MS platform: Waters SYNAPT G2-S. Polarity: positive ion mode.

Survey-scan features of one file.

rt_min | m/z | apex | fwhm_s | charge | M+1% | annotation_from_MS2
14.32 | 814.5326 | 3.7e4 | 21 | 1 | 45 |
14.32 | 767.4589 | 3.1e4 | 30 | 1 | 47 |
14.32 | 816.4907 | 2.6e4 | 26 | 1 | 58 |
14.32 | 823.5472 | 2.4e4 | 77 | - | - |
14.32 | 647.4992 | 1.9e4 | 17 | 1 | 45 |
14.32 | 818.5630 | 1.5e4 | 21 | 1 | 57 |
14.32 | 828.6691 | 1.3e4 | 26 | - | - |
14.32 | 750.5018 | 1.3e4 | 17 | 1 | 44 |
14.32 | 773.5064 | 1.2e4 | 17 | 1 | 77 |
14.32 | 685.4332 | 1.1e4 | 17 | 1 | 58 |
14.40 | 842.5057 | 1.6e5 | 35 | 1 | 44 |
14.40 | 792.4909 | 1.5e4 | 42 | - | - |
14.46 | 754.5344 | 8.2e4 | 68 | 1 | 69 |
14.46 | 796.5805 | 1.4e4 | 35 | 1 | 50 |
14.52 | 284.2941 | 1.1e5 | 21 | - | - |
14.52 | 774.5588 | 1.2e4 | 47 | 1 | 59 |
14.61 | 766.5343 | 2.1e5 | 21 | 1 | 45 |
14.61 | 740.5190 | 1.9e5 | 17 | 1 | 43 |
14.61 | 762.5012 | 7.4e4 | 17 | 1 | 40 |
14.61 | 599.5006 | 7.4e4 | 21 | 1 | 39 |
14.61 | 788.5169 | 6.8e4 | 21 | 1 | 49 |
14.61 | 625.5157 | 6.0e4 | 21 | 1 | 45 |
14.61 | 804.4910 | 2.5e4 | 17 | 1 | 51 |
14.61 | 778.4748 | 2.3e4 | 17 | 1 | 48 |
14.61 | 353.2459 | 1.4e4 | 12 | - | - |
14.61 | 784.4861 | 1.2e4 | 33 | - | - |
14.67 | 830.5652 | 1.2e6 | 35 | 1 | 50 |
14.67 | 744.5503 | 5.3e4 | 35 | 1 | 42 |
14.67 | 770.5655 | 4.2e4 | 30 | 1 | 43 |
14.67 | 793.4769 | 1.8e4 | 22 | 1 | 41 |
14.75 | 738.5034 | 3.7e4 | 17 | 1 | 42 |
14.75 | 597.4851 | 1.5e4 | 17 | - | - |
14.75 | 760.4849 | 1.4e4 | 17 | - | - |
14.75 | 279.0926 | 1.3e4 | 106 | 1 | 22 |
14.81 | 552.4002 | 9.7e4 | 35 | 1 | 34 | LPC 20:0, C28H58NO7P [M+H]+
14.81 | 579.2670 | 2.6e4 | 30 | 1 | 32 |
14.81 | 385.2722 | 1.7e4 | 42 | 1 | 26 |
14.81 | 521.2642 | 1.0e4 | 34 | 1 | 33 |
14.90 | 834.5964 | 2.5e5 | 42 | 1 | 47 | C48H85NO8P+
14.90 | 539.2748 | 1.8e4 | 30 | 1 | 27 |
14.96 | 782.5655 | 4.0e6 | 34 | 1 | 46 |
14.96 | 808.5803 | 7.3e5 | 42 | 1 | 46 |
14.96 | 760.5812 | 3.4e5 | 47 | 1 | 41 | PC 34:1, C42H82NO8P [M+H]+
15.02 | 804.5482 | 2.5e6 | 21 | 1 | 46 | C46H79NO8P+
15.02 | 820.5216 | 6.5e5 | 26 | 1 | 44 |
15.02 | 846.5341 | 1.1e5 | 51 | 1 | 45 |
15.02 | 745.4744 | 8.8e4 | 16 | 1 | 40 |
15.02 | 798.5369 | 5.9e4 | 60 | 1 | 42 |
15.02 | 574.3821 | 3.0e4 | 39 | 1 | 29 |
15.02 | 761.4483 | 2.5e4 | 34 | 1 | 47 |
15.02 | 771.4891 | 1.7e4 | 16 | - | - |
15.02 | 621.4826 | 1.7e4 | 21 | - | - |
15.02 | 790.5623 | 1.5e4 | 47 | - | - |
15.02 | 812.5385 | 1.3e4 | 44 | 1 | 28 |
15.02 | 793.4865 | 1.2e4 | 16 | - | - |
15.16 | 663.4510 | 1.5e6 | 17 | 1 | 44 |
15.16 | 607.3885 | 2.0e5 | 17 | 1 | 38 |
15.16 | 701.4064 | 1.5e5 | 17 | 1 | 41 |
15.16 | 685.4325 | 1.3e5 | 17 | 1 | 42 |
15.16 | 495.2639 | 1.0e5 | 17 | 1 | 31 |
15.16 | 551.3260 | 6.6e4 | 17 | 1 | 33 |
15.16 | 439.2015 | 5.8e4 | 17 | 1 | 26 |
15.16 | 764.5183 | 4.4e4 | 39 | 1 | 45 |
15.16 | 738.5025 | 3.9e4 | 30 | 1 | 47 |
15.16 | 383.1393 | 3.2e4 | 17 | 1 | 25 |
15.16 | 327.0772 | 2.7e4 | 14 | - | - |
15.16 | 434.2345 | 1.9e4 | 26 | 1 | 29 |
15.16 | 597.4848 | 1.7e4 | 17 | 1 | 42 |
15.16 | 760.4854 | 1.5e4 | 26 | 1 | 43 |
15.16 | 786.5017 | 1.5e4 | 39 | 1 | 41 |
15.25 | 623.4999 | 1.9e4 | 51 | - | - |
15.31 | 792.5511 | 7.3e4 | 25 | 1 | 44 | C45H79NO8P+
15.31 | 769.5471 | 3.7e4 | 17 | - | - |
15.31 | 791.5575 | 2.9e4 | 26 | - | - |
15.31 | 820.5786 | 2.3e4 | 46 | 1 | 45 |
15.31 | 747.5304 | 1.1e4 | 14 | - | - |
15.39 | 806.5654 | 1.4e6 | 26 | 1 | 47 | C46H80NO8P [M+H]+
15.39 | 828.5475 | 3.3e5 | 30 | 1 | 45 |
15.39 | 786.5941 | 6.4e4 | 55 | 1 | 44 |
15.39 | 716.5192 | 4.5e4 | 16 | 1 | 46 |
15.39 | 818.5651 | 4.0e4 | 26 | 1 | 47 |
15.39 | 742.5343 | 3.1e4 | 16 | 1 | 47 |
15.39 | 704.5135 | 2.8e4 | 16 | 1 | 24 |
15.39 | 575.5005 | 2.7e4 | 16 | 1 | 38 |
15.39 | 337.2726 | 1.7e4 | 34 | 1 | 23 |
15.39 | 814.5341 | 1.7e4 | 30 | 1 | 60 |
15.39 | 531.2671 | 1.6e4 | 21 | 1 | 28 |
15.39 | 601.5155 | 1.4e4 | 16 | 1 | 38 |
15.39 | 473.2641 | 1.0e4 | 21 | 1 | 30 |
15.46 | 844.5220 | 2.2e5 | 25 | 1 | 46 |
15.52 | 780.5503 | 9.1e5 | 44 | 1 | 45 | C44H78NO8P [M+H]+
15.52 | 643.2827 | 2.9e5 | 21 | 1 | 29 |
15.52 | 802.5322 | 2.9e5 | 30 | 1 | 44 |
15.52 | 818.5063 | 2.7e5 | 21 | 1 | 44 |
15.52 | 623.3140 | 2.1e5 | 16 | 1 | 26 |
15.52 | 603.2904 | 1.8e5 | 26 | 1 | 28 |
15.52 | 732.5500 | 1.2e5 | 26 | 1 | 39 |
15.52 | 645.2955 | 1.2e5 | 16 | 1 | 23 |
15.52 | 730.5347 | 7.7e4 | 26 | 1 | 43 |
15.52 | 659.2557 | 6.5e4 | 21 | 1 | 30 |
15.52 | 665.2641 | 6.0e4 | 16 | 1 | 29 |
15.52 | 361.2727 | 5.7e4 | 26 | 1 | 22 |
15.52 | 661.2672 | 4.4e4 | 25 | 1 | 29 |
15.52 | 639.2852 | 4.3e4 | 25 | 1 | 29 |
15.52 | 770.5035 | 3.8e4 | 21 | 1 | 42 |
15.52 | 681.2383 | 2.9e4 | 21 | 1 | 23 |
15.52 | 768.4903 | 2.3e4 | 21 | - | - |
15.52 | 585.2798 | 2.1e4 | 26 | 1 | 31 |
15.52 | 769.4805 | 2.1e4 | 25 | - | - |
15.52 | 824.5520 | 2.0e4 | 21 | 1 | 44 |
15.52 | 269.2257 | 1.9e4 | 26 | 1 | 23 |
15.52 | 667.2799 | 1.9e4 | 16 | - | - |
15.52 | 619.2831 | 1.5e4 | 16 | 1 | 33 |
15.52 | 743.4592 | 1.4e4 | 35 | 1 | 39 |
15.52 | 830.5008 | 1.3e4 | 30 | 1 | 58 |
15.52 | 617.2652 | 1.2e4 | 17 | - | - |
15.52 | 759.4330 | 1.2e4 | 21 | 1 | 54 |
15.60 | 756.5503 | 3.6e5 | 17 | 1 | 43 | C42H78NO8P [M+H]+
15.60 | 758.5651 | 3.4e5 | 17 | 1 | 39 | C42H81NO8P+
15.60 | 341.3042 | 1.7e5 | 21 | 1 | 21 |
15.60 | 778.5321 | 1.2e5 | 21 | 1 | 44 |
15.60 | 313.2730 | 9.5e4 | 21 | 1 | 17 |
15.60 | 796.5207 | 9.3e4 | 17 | 1 | 42 |
15.60 | 794.5063 | 9.0e4 | 17 | 1 | 41 |
15.60 | 565.3114 | 8.7e4 | 21 | 1 | 29 |
15.60 | 583.3216 | 7.4e4 | 21 | 1 | 26 |
15.60 | 595.2827 | 6.8e4 | 17 | 1 | 26 |
15.60 | 621.2997 | 4.0e4 | 25 | 1 | 29 |
15.60 | 537.2798 | 4.0e4 | 21 | 1 | 26 |
15.60 | 752.5169 | 3.0e4 | 21 | 1 | 43 |
15.60 | 555.2903 | 2.8e4 | 26 | 1 | 29 |
15.60 | 363.2875 | 1.7e4 | 21 | 1 | 26 |
15.60 | 808.5101 | 1.6e4 | 21 | 1 | 50 |
15.60 | 703.5708 | 1.1e4 | 35 | 1 | 45 |
15.60 | 287.2364 | 1.0e4 | 30 | - | - |
15.66 | 570.2792 | 1.5e4 | 22 | - | - |
15.66 | 526.3116 | 1.4e4 | 22 | - | - |
15.66 | 548.2931 | 1.4e4 | 17 | - | - |
15.66 | 546.2799 | 1.4e4 | 17 | - | - |
15.75 | 339.2882 | 2.0e4 | 30 | 1 | 21 |
15.75 | 611.2519 | 1.6e4 | 21 | 1 | 31 |
15.81 | 563.2951 | 1.1e4 | 30 | - | - |
15.95 | 814.4098 | 1.2e4 | 12 | - | - |
16.38 | 246.8617 | 4.2e4 | 25 | 1 | 7 |
16.38 | 318.7912 | 1.5e4 | 20 | 1 | 12 |
